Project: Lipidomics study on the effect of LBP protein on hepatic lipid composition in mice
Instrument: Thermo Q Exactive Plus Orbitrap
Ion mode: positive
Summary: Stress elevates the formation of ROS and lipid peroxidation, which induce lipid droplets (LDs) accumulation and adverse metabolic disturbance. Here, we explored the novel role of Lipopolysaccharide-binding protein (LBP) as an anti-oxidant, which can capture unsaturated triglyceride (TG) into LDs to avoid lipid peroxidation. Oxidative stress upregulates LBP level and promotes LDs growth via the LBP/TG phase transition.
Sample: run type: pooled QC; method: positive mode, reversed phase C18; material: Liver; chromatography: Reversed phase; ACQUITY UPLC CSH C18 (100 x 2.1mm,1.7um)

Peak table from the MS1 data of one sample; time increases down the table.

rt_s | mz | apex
1004 | 215.6992 | 3.9e6
1004 | 215.9497 | 2.5e6
1004 | 868.7404 | 2.4e6
1005 | 222.1965 | 1.1e7
1005 | 589.5183 | 1.1e7
1005 | 222.2033 | 7.2e6
1005 | 222.4473 | 6.7e6
1005 | 591.5340 | 6.5e6
1005 | 1719.5324 | 5.8e6
1005 | 894.7548 | 5.2e6
1005 | 1745.5472 | 5.0e6
1005 | 1721.5397 | 4.3e6
1005 | 868.8460 | 3.9e6
1005 | 565.5172 | 3.4e6
1005 | 615.5333 | 3.3e6
1005 | 228.7005 | 3.3e6
1006 | 886.8559 | 1.4e7
1006 | 923.7874 | 9.8e6
1006 | 846.7540 | 9.2e6
1006 | 912.8704 | 8.5e6
1006 | 820.7368 | 4.1e6
1006 | 238.2042 | 3.9e6
1006 | 867.7415 | 2.3e6
1007 | 269.2258 | 7.8e6
1007 | 1004.8629 | 5.7e6
1007 | 920.7673 | 5.6e6
1007 | 1037.9305 | 2.7e6
1007 | 946.7842 | 2.6e6
1008 | 231.7002 | 1.4e7
1008 | 1010.9103 | 1.3e7
1008 | 964.8314 | 1.2e7
1008 | 996.8940 | 1.1e7
1008 | 231.9510 | 9.6e6
1008 | 931.7714 | 9.6e6
1008 | 231.7074 | 6.5e6
1008 | 231.9581 | 5.0e6
1008 | 274.2736 | 2.7e6
1010 | 881.7544 | 9.8e6
1010 | 859.7736 | 5.0e6
1010 | 1765.5957 | 3.2e6
1011 | 219.4540 | 1.6e7
1011 | 1647.4439 | 1.3e7
1011 | 212.6992 | 1.0e7
1011 | 212.9435 | 9.1e6
1011 | 1646.4426 | 7.5e6
1011 | 877.2744 | 5.4e6
1012 | 212.6926 | 1.5e7
1012 | 921.8639 | 8.0e6
1012 | 313.2727 | 2.1e6
1013 | 629.5496 | 4.9e6
1013 | 232.2106 | 2.9e6
1014 | 225.7072 | 1.5e7
1014 | 579.5289 | 1.4e7
1014 | 972.8920 | 1.3e7
1014 | 225.9580 | 9.9e6
1014 | 1788.6006 | 5.8e6
1014 | 876.6424 | 5.4e6
1014 | 804.7807 | 4.5e6
1014 | 232.2038 | 3.5e6
1014 | 232.4552 | 3.0e6
1014 | 232.4613 | 2.1e6
1015 | 752.7486 | 1.4e7
1015 | 735.7198 | 1.1e7
1015 | 907.7725 | 8.3e6
1016 | 884.8026 | 8.1e6
1016 | 1787.5932 | 3.1e6
1017 | 1004.8600 | 6.5e6
1018 | 301.2246 | 7.2e6
1018 | 908.7738 | 4.9e6
1018 | 856.7441 | 1.7e6
1019 | 1720.4633 | 1.4e7
1019 | 1072.9492 | 1.9e6
1020 | 591.5332 | 1.0e7
1020 | 1749.5817 | 8.1e6
1020 | 1775.5952 | 4.0e6
1020 | 216.1968 | 3.4e6
1020 | 229.2110 | 1.8e6
1021 | 948.8883 | 9.5e6
1021 | 1723.5731 | 6.4e6
1021 | 222.7002 | 6.3e6
1021 | 617.5496 | 4.9e6
1021 | 222.9511 | 4.2e6
1021 | 565.5180 | 4.0e6
1021 | 222.7071 | 3.7e6
1021 | 1698.5538 | 2.7e6
1021 | 566.5210 | 2.6e6
1021 | 922.8709 | 2.5e6
1021 | 222.9577 | 2.4e6
1021 | 229.4553 | 1.9e6
1022 | 834.7893 | 1.4e7
1022 | 758.5689 | 1.1e7
1022 | 792.7797 | 5.6e6
1022 | 1000.9273 | 5.3e6
1022 | 760.5807 | 4.9e6
1022 | 806.5687 | 4.8e6
1022 | 967.8516 | 3.9e6
1022 | 810.5989 | 3.7e6
1022 | 229.2042 | 3.2e6
1022 | 634.5400 | 2.1e6
1022 | 563.5392 | 2.0e6
1022 | 599.5025 | 1.6e6
1023 | 922.7842 | 1.6e7
1023 | 920.7694 | 9.3e6
1023 | 847.7548 | 7.8e6
1023 | 968.8598 | 7.3e6
1023 | 895.7680 | 6.4e6
1023 | 882.7586 | 6.0e6
1023 | 1124.9787 | 5.2e6
1023 | 948.8006 | 4.5e6
1023 | 885.8084 | 4.3e6
1023 | 766.7627 | 4.1e6
1023 | 1098.9615 | 3.9e6
1023 | 1177.0076 | 3.2e6
1023 | 845.7407 | 2.5e6
1023 | 855.7398 | 2.4e6
1024 | 886.8216 | 1.5e7
1024 | 889.8764 | 5.3e6
1024 | 1150.9926 | 5.2e6
1024 | 914.8889 | 3.8e6
1024 | 963.8570 | 1.7e6
1025 | 910.8227 | 8.5e6
1025 | 936.8377 | 6.7e6
1026 | 846.7518 | 1.3e7
1026 | 269.2257 | 5.3e6
1026 | 935.8016 | 3.4e6
1026 | 949.8035 | 3.4e6
1026 | 663.4538 | 3.1e6
1027 | 631.5654 | 1.3e7
1027 | 232.7078 | 6.6e6
1027 | 232.9588 | 4.1e6
1027 | 232.7151 | 3.4e6
1027 | 232.9657 | 2.5e6
1028 | 226.2112 | 1.3e7
1028 | 226.4548 | 1.3e7
1028 | 226.4620 | 8.0e6
1028 | 909.8482 | 5.4e6
1029 | 219.7073 | 1.4e7
1029 | 219.9511 | 1.4e7
1029 | 1713.5797 | 1.1e7
1029 | 219.9580 | 8.1e6
1029 | 301.2290 | 7.7e6
1029 | 1791.6262 | 3.6e6
1029 | 213.1968 | 3.0e6
1029 | 313.2728 | 1.3e6
1031 | 884.7724 | 5.1e6
1031 | 1074.9622 | 3.0e6
1032 | 974.9097 | 1.6e7
1032 | 909.7849 | 1.2e7
1032 | 789.7674 | 1.0e7
1032 | 1014.9405 | 6.1e6
1032 | 1764.6004 | 1.7e6
1033 | 912.8354 | 1.3e7
1033 | 1006.8785 | 9.5e6
1033 | 1126.9928 | 8.6e6
1033 | 758.5679 | 7.1e6
1033 | 1179.0245 | 4.6e6
1033 | 1032.8939 | 2.8e6
1033 | 969.8651 | 1.8e6
1033 | 602.5218 | 1.5e6
1033 | 219.4479 | 1.5e6
1034 | 883.7700 | 8.2e6
1034 | 942.8463 | 7.3e6
1034 | 1100.9769 | 6.2e6
1034 | 818.7208 | 2.4e6
1034 | 1203.0217 | 1.7e6
1034 | 1040.9541 | 1.4e6
1034 | 219.2029 | 1.3e6
1034 | 949.8958 | 1.1e7
1034 | 1153.0088 | 9.3e6
1034 | 981.8665 | 7.1e6
1035 | 963.9122 | 1.2e7
1035 | 867.7753 | 1.3e6
1035 | 229.7147 | 1.1e6
1036 | 563.5384 | 1.6e7
1036 | 970.8771 | 1.2e7
1036 | 589.5546 | 6.5e6
1036 | 845.7939 | 2.6e6
1036 | 223.2045 | 2.3e6
1036 | 229.7082 | 1.8e6
1036 | 223.4554 | 1.4e6
1036 | 229.9595 | 9.6e5
1037 | 810.7890 | 9.8e6
1037 | 927.8164 | 8.8e6
1037 | 537.5228 | 6.3e6
1037 | 601.5187 | 3.9e6
1037 | 819.7773 | 3.5e6
1037 | 619.5649 | 2.7e6
1037 | 591.5337 | 2.0e6
1037 | 358.3670 | 1.4e6
1037 | 871.8089 | 1.2e6
1037 | 1753.6095 | 1.1e6
1037 | 1141.0080 | 1.1e6
1037 | 269.2106 | 9.2e5
1038 | 996.8897 | 1.8e6
1039 | 1008.8924 | 7.6e6
1039 | 990.8833 | 2.8e6
1039 | 1082.9476 | 2.1e6
1039 | 566.5577 | 1.4e6
1039 | 611.5436 | 1.2e6
1040 | 914.8518 | 1.6e7
1040 | 964.8663 | 1.0e7
1040 | 758.5682 | 7.8e6
1040 | 782.5678 | 4.5e6
1040 | 806.5677 | 4.1e6
1040 | 760.5824 | 4.1e6
1040 | 810.5992 | 4.0e6
1040 | 786.5990 | 3.3e6
1040 | 1205.0383 | 1.8e6
1040 | 1065.9176 | 1.0e6
1040 | 834.7524 | 8.6e5
1041 | 1129.0090 | 1.6e7
1041 | 938.8535 | 1.0e7
1041 | 768.5518 | 2.8e6
1041 | 1076.9775 | 2.7e6
1041 | 1213.0992 | 1.8e6
1041 | 994.8776 | 1.5e6
1041 | 963.8326 | 1.5e6
1041 | 1133.9640 | 1.3e6
1041 | 972.7961 | 8.5e5
1043 | 1016.9567 | 1.3e7
1043 | 1102.9936 | 1.2e7
1043 | 1002.9418 | 1.0e7
1043 | 940.8667 | 1.0e7
1043 | 1042.9726 | 5.0e6
1043 | 233.2120 | 4.1e6
1043 | 1028.9553 | 3.9e6
1043 | 937.8167 | 3.1e6
1043 | 233.4628 | 2.5e6
1043 | 233.2193 | 2.0e6
1043 | 233.4701 | 1.4e6
1043 | 239.7162 | 1.3e6
1043 | 239.9672 | 1.1e6
1043 | 1107.9463 | 1.0e6
1043 | 338.3407 | 9.4e5
1044 | 1155.0241 | 1.6e7
1044 | 607.5659 | 7.7e6
1044 | 226.7080 | 7.6e6
1044 | 1181.0394 | 6.6e6
1044 | 226.9588 | 4.8e6
1044 | 226.7152 | 4.7e6
1044 | 633.5811 | 4.6e6
1044 | 226.9659 | 2.9e6
1044 | 1068.9868 | 1.4e6
1044 | 1054.9718 | 1.4e6
1044 | 1013.9273 | 1.4e6
1044 | 1239.1166 | 1.2e6
1044 | 1200.0885 | 1.0e6
1044 | 1208.0573 | 1.0e6
1044 | 977.8345 | 9.7e5
1045 | 964.9221 | 1.2e7
1045 | 950.9068 | 7.0e6
1045 | 911.8006 | 6.5e6
1045 | 1010.9084 | 6.2e6
1045 | 220.2041 | 2.4e6
1045 | 1159.9798 | 1.4e6
1045 | 220.4555 | 1.3e6
1045 | 220.4615 | 9.2e5
1045 | 341.3042 | 8.4e5
1046 | 885.7834 | 2.5e6
1046 | 274.2733 | 2.4e6
1047 | 966.8829 | 5.0e6
1047 | 808.8090 | 4.9e6
1047 | 791.7839 | 3.2e6
1047 | 907.7668 | 1.4e6
1047 | 997.8956 | 1.2e6
1048 | 1034.9112 | 3.0e6
1048 | 858.8263 | 3.0e6
1048 | 1036.9240 | 2.6e6
1048 | 877.7227 | 1.6e6
1048 | 1207.0517 | 1.3e6
1048 | 853.7247 | 1.0e6
1048 | 1081.9335 | 9.2e5
1048 | 1117.0105 | 9.2e5
1048 | 1080.9309 | 8.4e5
1049 | 758.5686 | 9.8e6
1049 | 782.5678 | 6.7e6
1049 | 760.5822 | 5.1e6
1049 | 810.5997 | 4.9e6
1049 | 806.5680 | 4.9e6
1049 | 832.8098 | 4.1e6
1049 | 998.9081 | 3.4e6
1049 | 834.5998 | 2.4e6
1049 | 808.5792 | 1.9e6
1049 | 855.7391 | 1.6e6
1049 | 970.7826 | 1.4e6
1049 | 892.7389 | 1.3e6
1049 | 766.5354 | 1.2e6
1049 | 1143.0246 | 1.2e6
1049 | 816.7064 | 1.1e6
1049 | 1470.0198 | 1.1e6
1049 | 658.5398 | 1.0e6
1049 | 969.7709 | 9.8e5
1050 | 972.8930 | 1.2e7
1050 | 942.8845 | 1.0e7
1050 | 1005.9578 | 1.3e6
1050 | 1169.0392 | 1.0e6
1051 | 565.5542 | 1.3e7
1051 | 591.5705 | 1.2e7
1051 | 894.8448 | 8.6e6
1051 | 563.5386 | 2.6e6
1051 | 1037.9287 | 1.8e6
1051 | 869.7919 | 1.6e6
1053 | 1105.0091 | 9.4e6
1053 | 593.5853 | 2.8e6
1053 | 617.5862 | 2.3e6
1053 | 619.6017 | 1.9e6
1053 | 1078.9933 | 1.4e6
1053 | 1018.9153 | 1.4e6
1053 | 537.5232 | 1.3e6
1053 | 1110.9757 | 1.1e6
1053 | 1099.9444 | 8.6e5
1053 | 895.8073 | 8.5e5
1054 | 1131.0243 | 1.5e7
1054 | 1157.0402 | 1.1e7
1054 | 1183.0542 | 4.7e6
1054 | 1011.9120 | 4.3e6
1054 | 992.9010 | 3.4e6
1054 | 912.8509 | 2.3e6
1054 | 1135.9798 | 1.6e6
1054 | 846.8237 | 1.5e6
1054 | 1209.0677 | 1.2e6
1054 | 1161.9970 | 1.1e6
1054 | 1215.1187 | 1.1e6
1054 | 820.8078 | 1.1e6
1054 | 1241.1324 | 9.9e5
1055 | 1012.9242 | 1.1e7
1055 | 967.8899 | 3.8e6
1055 | 886.8356 | 3.4e6
1055 | 994.9135 | 2.6e6
1055 | 1030.9716 | 1.9e6
1055 | 1071.0040 | 1.8e6
1055 | 965.8490 | 1.6e6
1055 | 1469.0149 | 1.4e6
1055 | 991.8640 | 1.1e6
1055 | 1059.0015 | 1.1e6
1055 | 240.2201 | 1.1e6
1055 | 1279.1790 | 9.1e5
1055 | 429.3721 | 8.8e5
1056 | 834.8257 | 4.9e6
1056 | 968.9003 | 4.4e6
1056 | 1032.9878 | 4.2e6
1056 | 1006.9712 | 3.3e6
1056 | 1044.9891 | 3.2e6
1056 | 1018.9715 | 2.8e6
1056 | 836.8349 | 1.3e6
1056 | 915.8169 | 1.1e6
1056 | 1056.9884 | 1.1e6
1056 | 1098.9404 | 9.5e5
1056 | 939.8327 | 9.4e5
1057 | 992.9539 | 2.1e6
1057 | 607.5655 | 1.8e6
1058 | 1098.0174 | 2.0e6
1058 | 1097.0150 | 1.7e6
1058 | 892.8236 | 1.6e6
1058 | 853.8416 | 1.1e6
1060 | 860.8412 | 3.4e6
1061 | 1127.0603 | 9.0e6
1061 | 886.8570 | 1.2e6
1061 | 1026.9390 | 9.3e5
1062 | 758.5684 | 1.0e7
1062 | 948.8912 | 9.6e6
1062 | 871.7569 | 7.7e6
1062 | 974.9081 | 7.7e6
1062 | 1064.9355 | 6.0e6
1062 | 782.5678 | 5.8e6
1062 | 806.5685 | 5.5e6
1062 | 1159.0547 | 5.1e6
1062 | 970.9179 | 4.8e6
1062 | 786.5989 | 4.7e6
1062 | 810.5992 | 4.5e6
1062 | 947.7892 | 4.4e6
1062 | 768.5525 | 4.2e6
1062 | 895.7562 | 4.1e6
1062 | 944.7713 | 4.1e6
1062 | 760.5822 | 4.1e6
1062 | 764.5214 | 3.5e6
1062 | 792.5523 | 2.4e6
1062 | 834.5999 | 2.4e6
1062 | 889.8029 | 2.2e6
1062 | 1038.9349 | 2.0e6
1062 | 599.5028 | 1.8e6
1062 | 914.8141 | 1.7e6
1062 | 808.8102 | 1.6e6
1062 | 976.8296 | 1.5e6
1062 | 1467.0032 | 1.4e6
1062 | 978.8439 | 1.3e6
1062 | 974.8143 | 1.3e6
1062 | 972.8000 | 1.1e6
1062 | 813.6850 | 1.1e6
1062 | 981.8651 | 1.1e6
1062 | 646.6209 | 1.1e6
1062 | 858.7539 | 1.0e6
1062 | 1047.9075 | 1.0e6
1062 | 908.7720 | 9.6e5
1062 | 942.7520 | 9.3e5
1062 | 740.5209 | 9.2e5
1062 | 744.5526 | 9.0e5
1062 | 815.6982 | 8.8e5
1063 | 944.9008 | 1.6e7
1063 | 1090.9514 | 6.8e6
